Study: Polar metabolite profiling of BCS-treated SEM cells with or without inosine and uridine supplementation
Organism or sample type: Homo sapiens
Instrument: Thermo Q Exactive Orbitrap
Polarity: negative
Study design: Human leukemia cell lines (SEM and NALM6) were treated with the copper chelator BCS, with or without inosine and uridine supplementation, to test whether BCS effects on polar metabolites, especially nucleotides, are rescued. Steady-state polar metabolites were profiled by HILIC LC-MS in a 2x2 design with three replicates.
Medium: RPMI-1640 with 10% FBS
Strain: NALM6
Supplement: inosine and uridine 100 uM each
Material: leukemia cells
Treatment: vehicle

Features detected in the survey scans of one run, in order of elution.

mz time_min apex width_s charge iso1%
291.008 12.14 8.7e4 9 - -
389.072 12.14 7.5e4 12 - -
136.005 12.14 6.4e4 33 - -
261.025 12.16 5.4e5 20 - -
516.965 12.16 2.0e5 36 - -
197.970 12.16 1.8e5 11 - -
189.041 12.16 1.2e5 18 - -
533.078 12.16 7.7e4 25 - -
161.047 12.16 6.6e4 46 - -
341.073 12.17 2.8e5 15 - -
171.989 12.17 8.9e4 17 - -
97.029 12.17 6.8e4 26 - -
467.066 12.17 6.6e4 8 - -
138.003 12.17 4.8e4 7 - -
539.069 12.19 3.5e5 18 1 24
429.058 12.19 2.0e5 25 - -
474.897 12.19 1.4e5 22 - -
286.919 12.19 1.4e5 18 - -
397.043 12.19 1.3e5 43 - -
217.017 12.19 1.2e5 45 - -
538.072 12.19 1.2e5 9 - -
193.036 12.19 8.0e4 7 - -
87.009 12.21 8.0e5 23 - -
431.047 12.21 1.1e5 26 - -
335.007 12.21 6.8e4 18 - -
403.052 12.21 5.7e4 9 - -
359.025 12.21 4.6e4 11 - -
426.057 12.23 8.9e5 37 - -
385.062 12.23 1.6e5 19 - -
116.980 12.23 8.4e4 6 - -
485.059 12.23 8.3e4 13 - -
116.000 12.23 6.9e4 13 - -
517.968 12.23 6.6e4 11 - -
118.006 12.23 6.5e4 92 - -
166.045 12.23 5.6e4 8 - -
151.052 12.23 5.5e4 6 - -
99.009 12.25 7.2e5 9 - -
428.057 12.25 5.1e5 37 - -
175.018 12.25 9.7e4 7 - -
437.057 12.25 7.4e4 15 - -
317.051 12.25 6.7e4 25 - -
138.966 12.25 5.6e4 14 - -
80.012 12.25 5.6e4 27 - -
151.005 12.25 4.7e4 25 - -
96.985 12.25 4.4e4 7 - -
171.031 12.25 4.0e4 11 - -
134.995 12.27 1.6e5 25 - -
391.052 12.27 8.9e4 24 - -
116.988 12.27 8.3e4 14 - -
279.036 12.27 6.7e4 11 - -
194.047 12.27 6.5e4 17 - -
566.081 12.27 4.8e4 20 - -
172.026 12.29 4.7e5 32 - -
158.995 12.29 1.8e5 15 - -
467.048 12.29 1.7e5 42 - -
293.015 12.29 1.4e5 21 - -
175.018 12.29 8.8e4 19 - -
129.093 12.29 6.3e4 21 - -
512.954 12.31 2.9e5 28 - -
323.062 12.31 1.3e5 18 - -
188.983 12.31 1.2e5 43 - -
213.079 12.31 5.0e4 13 - -
288.949 12.31 4.4e4 7 - -
353.036 12.33 1.5e5 17 - -
584.092 12.33 1.0e5 45 - -
265.020 12.33 9.1e4 45 - -
476.895 12.33 8.9e4 18 - -
153.991 12.33 8.5e4 7 - -
538.086 12.33 6.8e4 23 - -
119.036 12.33 5.9e4 12 - -
340.203 12.33 5.1e4 23 - -
426.937 12.35 4.7e5 61 - -
315.995 12.35 2.0e5 25 - -
381.031 12.35 1.1e5 17 - -
175.034 12.35 1.0e5 55 - -
387.057 12.35 9.9e4 24 - -
146.995 12.35 9.7e4 15 - -
145.052 12.35 8.4e4 58 - -
116.008 12.35 5.8e4 26 - -
265.056 12.35 4.9e4 12 - -
99.009 12.37 6.6e5 5 - -
312.172 12.37 7.4e4 37 - -
402.995 12.37 7.1e4 24 - -
407.083 12.37 5.6e4 24 - -
565.102 12.37 5.1e4 33 - -
130.016 12.37 5.0e4 8 - -
481.064 12.37 4.6e4 12 - -
158.926 12.37 4.0e4 17 - -
451.073 12.39 3.3e5 31 - -
579.028 12.39 2.4e5 14 1 20
515.088 12.39 2.1e5 29 - -
141.021 12.39 1.8e5 46 - -
128.037 12.41 1.3e6 5 - -
271.473 12.41 5.5e5 20 2 23
235.046 12.41 7.8e4 28 - -
194.928 12.41 5.5e4 20 - -
543.951 12.43 1.4e6 20 - -
408.047 12.43 7.6e5 29 - -
545.950 12.43 2.3e5 19 1 35
272.471 12.43 9.9e4 13 - -
361.041 12.45 1.5e6 17 - -
585.076 12.45 1.1e5 32 - -
531.027 12.45 7.6e4 25 - -
199.026 12.45 6.5e4 62 - -
178.015 12.45 5.1e4 20 - -
530.030 12.45 5.0e4 11 - -
180.031 12.45 4.5e4 26 - -
150.021 12.45 4.4e4 12 - -
410.046 12.47 4.1e5 31 - -
321.046 12.47 3.2e5 20 - -
442.017 12.47 2.4e5 20 - -
565.934 12.47 1.0e5 26 - -
356.026 12.47 1.0e5 23 - -
371.026 12.47 6.4e4 23 - -
467.067 12.47 4.7e4 13 - -
277.020 12.47 4.5e4 11 - -
192.031 12.47 3.3e4 10 - -
544.953 12.49 3.3e5 19 - -
396.970 12.49 2.3e5 34 - -
394.992 12.49 1.2e5 291 - -
258.985 12.49 1.1e5 36 - -
309.046 12.49 1.0e5 34 - -
101.061 12.49 5.3e4 23 - -
365.053 12.49 4.6e4 18 - -
390.036 12.51 2.5e5 50 - -
345.058 12.51 2.3e5 14 - -
523.987 12.51 1.2e5 13 - -
463.986 12.51 7.9e4 21 - -
201.982 12.51 5.9e4 13 - -
480.071 12.51 4.1e4 10 - -
272.992 12.51 3.8e4 10 - -
503.981 12.53 2.8e5 33 1 25
341.015 12.53 8.1e4 21 - -
290.023 12.53 8.0e4 18 - -
408.059 12.53 7.2e4 30 - -
210.041 12.53 5.3e4 52 - -
334.998 12.53 4.2e4 10 - -
349.041 12.55 1.1e6 19 1 14
411.048 12.55 1.1e5 27 - -
427.940 12.55 1.0e5 40 - -
493.064 12.55 1.0e5 31 - -
449.038 12.55 8.7e4 25 - -
314.041 12.55 7.8e4 21 - -
405.067 12.55 6.5e4 83 - -
134.026 12.55 6.5e4 33 - -
463.053 12.55 4.7e4 8 - -
365.975 12.55 4.5e4 20 - -
392.036 12.57 1.3e5 52 1 32
187.997 12.57 1.1e5 15 - -
313.998 12.57 4.9e4 14 - -
130.016 12.57 4.1e4 8 - -
289.020 12.59 6.1e5 20 - -
336.327 12.59 6.8e4 46 - -
169.015 12.61 3.8e5 20 - -
159.031 12.61 3.7e5 18 - -
231.015 12.61 3.7e5 20 - -
335.026 12.61 1.3e5 42 - -
428.933 12.61 7.5e4 51 - -
439.073 12.61 5.4e4 11 - -
555.066 12.61 3.9e4 15 - -
245.030 12.63 5.4e5 15 1 16
187.026 12.63 1.9e5 23 - -
202.984 12.63 1.0e5 37 - -
424.054 12.63 9.2e4 44 - -
509.059 12.63 6.8e4 67 - -
186.042 12.63 6.7e4 26 - -
171.031 12.63 5.8e4 24 - -
243.015 12.63 5.6e4 17 - -
406.043 12.63 4.3e4 17 - -
375.057 12.63 4.1e4 8 - -
225.004 12.63 3.7e4 6 - -
258.025 12.65 1.4e5 17 - -
208.977 12.65 1.2e5 15 - -
286.971 12.65 7.2e4 19 - -
513.016 12.65 4.9e4 19 - -
100.012 12.65 4.7e4 17 - -
437.057 12.65 4.1e4 8 - -
229.959 12.67 1.0e6 48 1 8
379.032 12.67 9.3e5 14 1 14
87.009 12.67 6.2e5 10 - -
157.015 12.67 4.0e5 19 - -
378.037 12.67 2.2e5 13 - -
369.008 12.67 1.3e5 17 - -
297.883 12.67 1.3e5 31 - -
394.938 12.67 9.0e4 30 - -
557.081 12.67 8.1e4 35 - -
398.017 12.67 7.9e4 29 - -
533.077 12.67 5.6e4 16 - -
403.052 12.67 5.1e4 125 - -
289.056 12.67 5.1e4 14 - -
295.067 12.67 4.4e4 8 - -
159.067 12.67 4.1e4 11 - -
155.036 12.67 3.4e4 12 - -
396.970 12.69 1.9e5 10 - -
167.000 12.69 1.6e5 20 - -
73.029 12.69 1.5e5 36 - -
248.973 12.69 1.3e5 70 - -
241.036 12.69 7.6e4 24 - -
586.992 12.69 5.4e4 12 - -
565.050 12.69 5.0e4 26 - -
92.027 12.69 4.4e4 7 - -
303.036 12.71 5.2e5 19 1 14
219.015 12.71 2.9e5 19 - -
394.944 12.71 7.2e4 20 - -
361.023 12.71 7.1e4 36 - -
181.993 12.71 5.9e4 17 - -
346.042 12.71 5.1e4 13 - -
215.986 12.71 4.6e4 11 - -
277.020 12.71 4.3e4 20 - -
151.052 12.71 4.3e4 8 - -
143.000 12.73 1.3e6 5 1 6
124.989 12.73 5.3e5 14 - -
140.984 12.73 3.2e5 16 - -
285.025 12.73 2.6e5 19 - -
231.051 12.73 1.8e5 19 - -
205.000 12.73 1.5e5 38 - -
139.005 12.73 1.5e5 26 - -
301.020 12.73 1.1e5 32 - -
138.969 12.73 8.7e4 27 - -
255.015 12.73 6.8e4 31 - -
398.956 12.73 6.7e4 12 - -
198.017 12.73 6.2e4 19 - -
232.925 12.73 5.4e4 23 - -
481.064 12.73 5.3e4 30 - -
113.001 12.73 4.9e4 11 - -
86.758 12.73 4.6e4 11 - -
119.036 12.73 4.4e4 13 - -
135.021 12.73 4.4e4 11 - -
96.960 12.75 9.8e5 25 - -
87.009 12.75 5.6e5 6 - -
185.010 12.75 2.0e5 21 - -
276.987 12.75 1.0e5 273 - -
210.987 12.75 8.4e4 18 - -
229.036 12.75 7.8e4 31 - -
265.056 12.75 6.8e4 26 - -
317.052 12.75 5.5e4 26 - -
150.021 12.75 4.1e4 19 - -
377.036 12.75 3.5e4 7 - -
332.063 12.77 1.1e5 14 - -
347.043 12.77 1.1e5 19 - -
235.010 12.77 8.8e4 19 - -
466.974 12.77 7.9e4 18 - -
185.970 12.79 1.4e5 32 - -
331.055 12.79 4.9e4 11 - -
143.977 12.81 1.3e6 18 1 5
145.015 12.81 1.3e6 6 - -
148.035 12.81 1.1e5 167 - -
175.018 12.81 8.9e4 40 - -
274.003 12.81 6.1e4 60 - -
195.031 12.81 5.2e4 14 - -
111.030 12.81 5.1e4 12 - -
116.930 12.81 4.2e4 13 - -
162.961 12.83 4.6e4 14 - -
162.021 12.83 4.4e4 16 - -
208.987 12.83 3.7e4 17 - -
261.966 12.83 3.7e4 11 - -
591.084 12.85 1.0e5 25 - -
406.031 12.85 5.6e4 39 - -
201.982 12.85 4.8e4 6 - -
80.012 12.85 4.7e4 16 - -
223.025 12.85 3.8e4 14 - -
307.031 12.87 5.5e5 18 1 11
365.036 12.87 2.4e5 24 - -
113.979 12.87 1.8e5 18 - -
124.005 12.87 5.5e4 21 - -
311.880 12.87 5.5e4 14 - -
351.021 12.87 4.9e4 14 - -
152.013 12.87 4.7e4 10 - -
171.067 12.87 4.6e4 37 - -
178.016 12.87 3.5e4 13 - -
80.965 12.89 6.7e5 62 - -
584.977 12.89 1.0e5 32 - -
388.016 12.89 8.4e4 19 - -
293.051 12.89 8.1e4 40 - -
180.976 12.91 6.6e4 14 - -
387.001 12.91 4.9e4 7 - -
448.932 12.91 4.3e4 14 - -
145.016 12.93 1.7e6 30 - -
87.009 12.93 6.1e5 12 - -
370.955 12.93 2.7e5 15 - -
368.055 12.93 8.9e4 58 - -
186.989 12.93 7.0e4 31 - -
158.936 12.93 5.7e4 45 - -
263.041 12.93 5.3e4 15 - -
99.009 12.95 8.2e5 172 1 6
292.978 12.95 2.4e5 18 - -
72.993 12.95 2.0e5 24 - -
373.022 12.95 1.4e5 27 - -
291.981 12.95 6.6e4 17 - -
340.204 12.95 5.3e4 12 - -
232.925 12.95 4.9e4 15 - -
372.026 12.95 4.7e4 14 - -
437.057 12.95 4.5e4 15 - -
271.974 12.97 5.1e4 6 - -
101.061 12.97 4.9e4 30 - -
181.993 12.97 3.8e4 6 - -
120.974 12.97 3.6e4 8 - -
188.940 12.97 3.6e4 10 - -
389.017 12.99 1.5e5 18 - -
146.019 12.99 1.1e5 35 - -
394.986 12.99 8.2e4 12 - -
491.049 12.99 3.8e4 15 - -
115.005 13.01 1.2e6 25 1 5
319.031 13.01 4.4e5 28 - -
85.004 13.01 4.3e4 23 - -
323.062 13.01 3.7e4 24 - -
156.003 13.01 3.1e4 8 - -
161.010 13.03 5.9e5 51 - -
520.061 13.03 1.2e5 38 - -
210.992 13.03 7.7e4 19 - -
132.032 13.03 4.6e4 20 - -
130.016 13.03 4.3e4 19 - -
250.948 13.03 3.6e4 8 - -
111.010 13.05 9.2e5 6 - -
521.059 13.05 4.9e5 37 1 21
189.041 13.05 5.1e4 93 - -
113.001 13.05 4.6e4 8 - -
207.031 13.05 4.1e4 12 - -
221.155 13.05 4.0e4 13 - -
184.980 13.05 3.8e4 7 - -
136.966 13.07 6.1e4 34 - -
194.047 13.07 4.1e4 14 - -
128.037 13.09 1.4e6 18 - -
567.065 13.09 9.2e4 25 - -
175.019 13.09 7.2e4 49 - -
328.031 13.09 4.4e4 18 - -
123.058 13.09 4.4e4 29 - -
342.044 13.11 9.2e5 15 1 11
345.058 13.11 8.7e5 15 1 15
138.021 13.11 7.5e5 201 - -
159.529 13.11 6.6e5 12 2 17
663.116 13.11 4.3e5 9 1 27
425.038 13.11 1.9e5 20 1 21
707.079 13.11 6.8e4 12 - -
441.015 13.11 6.5e4 17 - -
365.994 13.11 6.4e4 58 - -
343.031 13.11 6.3e4 25 - -
318.047 13.11 6.2e4 51 - -
288.975 13.11 5.7e4 36 - -
140.000 13.11 4.0e4 23 - -
110.026 13.13 9.1e5 6 1 7
418.030 13.13 7.5e5 12 1 12
216.052 13.13 7.2e5 13 1 14
284.041 13.13 2.5e5 14 - -
502.013 13.13 2.0e5 14 - -
641.134 13.13 1.9e5 9 1 31
685.100 13.13 1.5e5 11 - -
196.062 13.13 1.3e5 12 - -
505.064 13.13 9.8e4 13 - -
358.018 13.13 9.6e4 13 - -
555.065 13.13 7.4e4 13 - -
423.040 13.13 7.2e4 12 - -
328.048 13.13 6.5e4 12 - -
380.029 13.13 5.8e4 8 - -
151.052 13.13 4.7e4 18 - -
96.985 13.13 4.6e4 58 - -
240.052 13.15 1.9e6 13 1 12
424.036 13.15 2.7e5 12 - -
146.047 13.15 2.3e5 15 - -
364.026 13.15 2.2e5 18 - -
539.069 13.15 2.1e5 19 1 18
537.053 13.15 2.0e5 13 - -
137.534 13.15 9.0e4 6 - -
209.010 13.15 9.0e4 18 - -
595.993 13.15 8.7e4 21 - -
557.081 13.15 8.1e4 27 - -
467.067 13.15 7.2e4 21 - -
790.941 13.15 7.2e4 25 - -
261.061 13.15 6.5e4 32 - -
487.073 13.15 5.4e4 15 - -
607.938 13.15 5.3e4 26 - -
136.005 13.15 4.9e4 46 - -
164.036 13.15 4.9e4 95 - -
80.017 13.15 4.8e4 11 - -
761.085 13.15 4.6e4 6 - -
111.010 13.16 1.0e6 94 - -
277.943 13.16 2.6e5 21 - -
440.011 13.16 2.1e5 14 - -
172.063 13.16 2.0e5 14 - -
479.068 13.16 1.8e5 32 - -
128.529 13.16 1.2e5 12 - -
178.999 13.16 1.0e5 20 - -
461.993 13.16 8.5e4 17 - -
716.037 13.16 8.1e4 13 - -
293.997 13.16 6.3e4 64 - -
243.051 13.16 5.6e4 8 - -
213.079 13.16 4.6e4 15 - -
169.026 13.16 4.4e4 14 - -
463.053 13.16 3.7e4 8 - -
373.041 13.18 2.8e5 17 1 20
187.959 13.18 1.9e5 21 - -
335.062 13.18 1.1e5 17 - -
523.075 13.18 9.2e4 12 - -
153.021 13.18 8.8e4 100 - -
593.977 13.18 7.6e4 21 - -
329.846 13.18 6.4e4 26 - -
166.045 13.18 4.5e4 29 - -
323.026 13.18 4.1e4 13 - -
219.042 13.18 4.0e4 117 - -
186.005 13.18 3.7e4 23 - -
